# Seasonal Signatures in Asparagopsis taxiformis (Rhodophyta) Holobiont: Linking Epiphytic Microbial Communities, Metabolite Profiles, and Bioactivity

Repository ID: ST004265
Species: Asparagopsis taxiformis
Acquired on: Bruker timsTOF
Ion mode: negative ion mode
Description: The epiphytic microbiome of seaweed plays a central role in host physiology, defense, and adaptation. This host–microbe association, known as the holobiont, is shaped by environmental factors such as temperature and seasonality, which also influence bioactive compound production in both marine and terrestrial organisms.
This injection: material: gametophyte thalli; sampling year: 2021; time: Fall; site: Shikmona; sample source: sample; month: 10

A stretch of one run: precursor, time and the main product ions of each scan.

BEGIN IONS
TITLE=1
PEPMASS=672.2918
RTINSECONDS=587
614.3217 12
488.2874 11
468.2536 29
448.2460 21
428.2377 12
340.3314 24
339.3282 31
284.2587 100
264.9932 20
126.9044 31
END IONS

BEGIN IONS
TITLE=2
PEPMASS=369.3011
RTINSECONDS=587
352.2916 100
END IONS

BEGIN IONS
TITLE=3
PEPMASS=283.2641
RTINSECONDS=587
283.2649 100
END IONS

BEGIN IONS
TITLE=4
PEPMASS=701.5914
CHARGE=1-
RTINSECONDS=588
643.5776 13
642.5740 52
641.5721 100
517.2839 3
516.2860 4
497.2806 2
496.2800 6
476.2748 8
457.2719 3
456.2686 7
436.2560 2
405.0363 2
369.3038 3
326.0141 2
313.2934 12
312.2906 46
126.9065 2
END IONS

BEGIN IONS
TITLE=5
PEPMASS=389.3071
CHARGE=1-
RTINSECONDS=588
329.2876 100
END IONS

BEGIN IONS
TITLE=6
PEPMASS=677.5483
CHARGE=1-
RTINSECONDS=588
126.9045 100
END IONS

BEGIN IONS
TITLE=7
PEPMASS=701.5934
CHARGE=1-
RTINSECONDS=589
643.5741 15
642.6271 2
642.5735 57
641.5727 100
517.2912 2
516.2862 4
497.2810 3
496.2807 8
477.2786 3
476.2755 3
456.2701 2
313.2934 9
312.2911 30
305.0019 4
126.9041 3
END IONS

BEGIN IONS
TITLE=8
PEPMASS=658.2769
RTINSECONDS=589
599.5290 65
126.9043 100
END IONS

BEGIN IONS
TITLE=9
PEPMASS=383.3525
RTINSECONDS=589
383.3542 100
365.1680 18
339.3271 16
126.9041 20
END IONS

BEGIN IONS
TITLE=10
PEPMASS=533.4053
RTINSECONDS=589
475.3864 5
474.3872 40
473.3849 100
329.2853 2
126.9047 7
END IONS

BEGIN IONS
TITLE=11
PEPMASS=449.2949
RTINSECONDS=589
434.2682 18
433.2640 47
405.2816 8
364.1870 27
363.1840 100
END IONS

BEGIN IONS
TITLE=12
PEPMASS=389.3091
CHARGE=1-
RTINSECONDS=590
330.2919 41
329.2866 100
END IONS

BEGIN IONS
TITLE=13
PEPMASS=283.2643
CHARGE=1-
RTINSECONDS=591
283.2643 100
277.9753 2
END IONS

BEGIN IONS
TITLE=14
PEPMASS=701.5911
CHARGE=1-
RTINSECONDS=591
643.5771 13
642.5768 49
641.5723 100
497.2898 2
496.2852 2
476.2765 2
456.2696 4
426.2792 3
371.2934 2
313.2945 4
312.2917 15
126.9058 4
END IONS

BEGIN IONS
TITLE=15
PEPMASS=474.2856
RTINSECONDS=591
474.3839 48
474.2859 28
473.3847 74
473.2801 100
END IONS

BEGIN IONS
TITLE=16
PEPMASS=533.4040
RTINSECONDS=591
475.3885 8
474.3864 36
473.3844 100
219.0883 5
126.9058 10
END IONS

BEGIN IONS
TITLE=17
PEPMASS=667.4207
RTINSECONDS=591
667.4169 100
620.4808 30
619.4859 53
603.4329 39
365.1872 52
339.3285 97
126.9052 56
END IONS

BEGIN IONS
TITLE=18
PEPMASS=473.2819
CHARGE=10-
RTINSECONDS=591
936.8138 9
476.2923 7
475.3805 7
473.2814 100
410.2599 6
393.2580 6
138.0562 8
END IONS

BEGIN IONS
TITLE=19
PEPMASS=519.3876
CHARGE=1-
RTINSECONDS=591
475.3709 9
474.3883 40
473.3843 100
END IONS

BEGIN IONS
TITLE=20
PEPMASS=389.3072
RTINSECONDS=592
329.2862 100
END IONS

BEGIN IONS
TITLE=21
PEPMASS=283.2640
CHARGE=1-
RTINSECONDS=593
283.2641 100
144.9503 1
END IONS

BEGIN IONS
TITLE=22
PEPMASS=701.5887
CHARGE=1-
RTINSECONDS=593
643.5751 18
642.5756 52
641.5717 100
540.2767 3
516.2847 5
496.2789 3
476.2819 4
456.2707 2
313.2932 11
312.2905 24
END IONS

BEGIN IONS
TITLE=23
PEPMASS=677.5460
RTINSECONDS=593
126.9048 100
END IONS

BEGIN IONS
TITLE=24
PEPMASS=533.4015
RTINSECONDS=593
475.3858 7
474.3859 30
473.4163 2
473.3854 100
457.3533 3
126.9047 8
END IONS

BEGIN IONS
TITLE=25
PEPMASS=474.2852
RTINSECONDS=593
474.2794 92
389.2826 85
387.2789 100
221.0841 75
219.0903 100
END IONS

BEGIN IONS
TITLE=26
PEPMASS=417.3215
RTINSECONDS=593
373.3320 100
329.2938 83
112.9864 96
END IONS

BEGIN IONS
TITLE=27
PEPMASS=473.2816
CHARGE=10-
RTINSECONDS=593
828.7275 19
475.3866 27
473.2820 100
END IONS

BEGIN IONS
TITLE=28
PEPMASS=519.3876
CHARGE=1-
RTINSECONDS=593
475.3898 6
474.3864 38
473.3866 100
163.0563 11
144.1090 6
END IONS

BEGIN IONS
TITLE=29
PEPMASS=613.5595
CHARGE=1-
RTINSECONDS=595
284.2678 17
283.2643 100
END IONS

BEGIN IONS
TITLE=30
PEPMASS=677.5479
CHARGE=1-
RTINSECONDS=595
126.9046 100
END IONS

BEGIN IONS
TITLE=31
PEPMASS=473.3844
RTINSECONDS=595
473.3845 100
387.2752 21
END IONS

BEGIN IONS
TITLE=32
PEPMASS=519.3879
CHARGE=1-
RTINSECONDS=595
475.3817 6
474.3852 54
473.3845 100
329.2926 8
219.0917 7
126.9039 9
END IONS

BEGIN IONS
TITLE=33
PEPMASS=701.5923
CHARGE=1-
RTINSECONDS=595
643.5736 12
642.5751 56
642.5224 2
642.2799 2
641.5737 100
517.2881 2
516.2930 5
496.2782 4
476.2722 5
456.2641 3
313.2923 4
312.2931 16
END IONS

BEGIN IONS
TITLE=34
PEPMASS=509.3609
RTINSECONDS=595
419.9655 44
126.9044 100
END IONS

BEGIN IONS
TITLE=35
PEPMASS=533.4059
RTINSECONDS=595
475.3883 8
474.3867 45
473.3841 100
473.3472 3
126.9050 8
END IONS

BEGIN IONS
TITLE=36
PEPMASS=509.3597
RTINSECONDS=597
363.1811 100
126.9037 91
END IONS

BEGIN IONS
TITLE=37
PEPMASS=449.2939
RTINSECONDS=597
434.2660 25
433.2624 62
405.2905 7
365.1844 6
364.1864 24
363.1839 100
END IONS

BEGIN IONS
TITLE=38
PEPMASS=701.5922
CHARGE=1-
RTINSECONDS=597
643.5761 13
642.5764 40
641.5719 100
312.2909 4
126.9049 4
END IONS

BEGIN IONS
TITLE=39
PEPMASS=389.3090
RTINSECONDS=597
330.2889 30
329.2874 100
END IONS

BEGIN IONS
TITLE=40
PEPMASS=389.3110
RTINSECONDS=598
330.2927 42
329.2870 100
END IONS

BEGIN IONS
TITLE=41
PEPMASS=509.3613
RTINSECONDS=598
364.1841 58
363.1873 58
166.0482 67
126.9055 100
END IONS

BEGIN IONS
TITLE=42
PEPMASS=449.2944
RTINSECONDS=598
434.2635 33
433.2594 34
391.2478 8
364.1855 17
363.1843 100
END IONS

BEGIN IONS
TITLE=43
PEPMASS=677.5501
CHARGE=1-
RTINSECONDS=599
126.9046 100
END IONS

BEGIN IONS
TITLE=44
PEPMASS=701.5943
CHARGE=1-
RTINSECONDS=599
643.5764 11
642.5770 42
641.5725 100
516.2872 3
312.2894 7
END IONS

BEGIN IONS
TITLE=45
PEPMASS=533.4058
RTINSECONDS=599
475.3870 9
474.3857 35
473.3848 100
457.3453 2
219.0895 2
203.1123 2
126.9053 14
END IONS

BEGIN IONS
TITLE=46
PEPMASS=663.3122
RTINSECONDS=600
661.5747 11
619.4818 22
618.4850 48
617.4834 100
617.4504 11
602.4526 33
601.4545 44
532.3765 20
531.3759 43
363.2116 10
363.1840 37
126.9044 26
END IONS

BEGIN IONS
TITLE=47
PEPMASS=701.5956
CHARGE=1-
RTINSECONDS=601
643.5733 12
642.5761 44
641.5723 100
476.2764 3
312.2897 7
126.9045 4
END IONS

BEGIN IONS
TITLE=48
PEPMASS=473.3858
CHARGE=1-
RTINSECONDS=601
473.3855 100
219.0891 13
END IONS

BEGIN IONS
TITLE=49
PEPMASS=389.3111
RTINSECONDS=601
330.2957 79
329.2911 100
219.0874 68
END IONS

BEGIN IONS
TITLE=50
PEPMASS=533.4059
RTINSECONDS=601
475.3862 9
474.3862 41
473.3854 100
219.0877 2
126.9044 7
END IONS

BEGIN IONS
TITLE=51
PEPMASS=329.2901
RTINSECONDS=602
329.2885 100
313.2573 8
311.2762 7
284.2699 3
283.2664 14
END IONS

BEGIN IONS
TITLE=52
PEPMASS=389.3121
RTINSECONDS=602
330.3019 36
329.2856 100
END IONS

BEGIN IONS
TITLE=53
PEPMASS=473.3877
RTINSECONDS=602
473.3855 100
458.3555 13
219.0895 18
END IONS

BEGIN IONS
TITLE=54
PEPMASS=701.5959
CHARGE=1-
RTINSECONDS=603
643.5737 14
642.5768 58
641.5724 100
312.2892 5
END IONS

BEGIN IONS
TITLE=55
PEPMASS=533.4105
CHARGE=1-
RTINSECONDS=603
475.3875 6
474.3872 42
473.3849 100
219.0891 2
126.9057 7
END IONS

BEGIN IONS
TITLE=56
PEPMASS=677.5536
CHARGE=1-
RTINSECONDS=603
126.9055 100
END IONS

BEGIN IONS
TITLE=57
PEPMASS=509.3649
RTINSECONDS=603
363.1765 100
END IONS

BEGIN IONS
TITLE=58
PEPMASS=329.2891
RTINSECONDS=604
329.2870 100
313.2574 10
311.2779 3
311.2663 2
295.2505 2
283.2652 15
269.2507 5
END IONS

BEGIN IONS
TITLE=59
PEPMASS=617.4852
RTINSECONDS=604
617.4788 57
608.2849 15
603.4523 15
602.4515 54
601.4507 100
533.3801 14
533.3636 14
532.3716 17
531.3718 85
516.2271 15
381.2009 14
364.1860 24
363.1857 82
283.2651 13
126.9049 37
END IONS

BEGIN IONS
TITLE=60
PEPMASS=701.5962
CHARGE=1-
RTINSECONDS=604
643.5802 14
642.5745 47
641.6119 2
641.5725 100
312.2866 4
END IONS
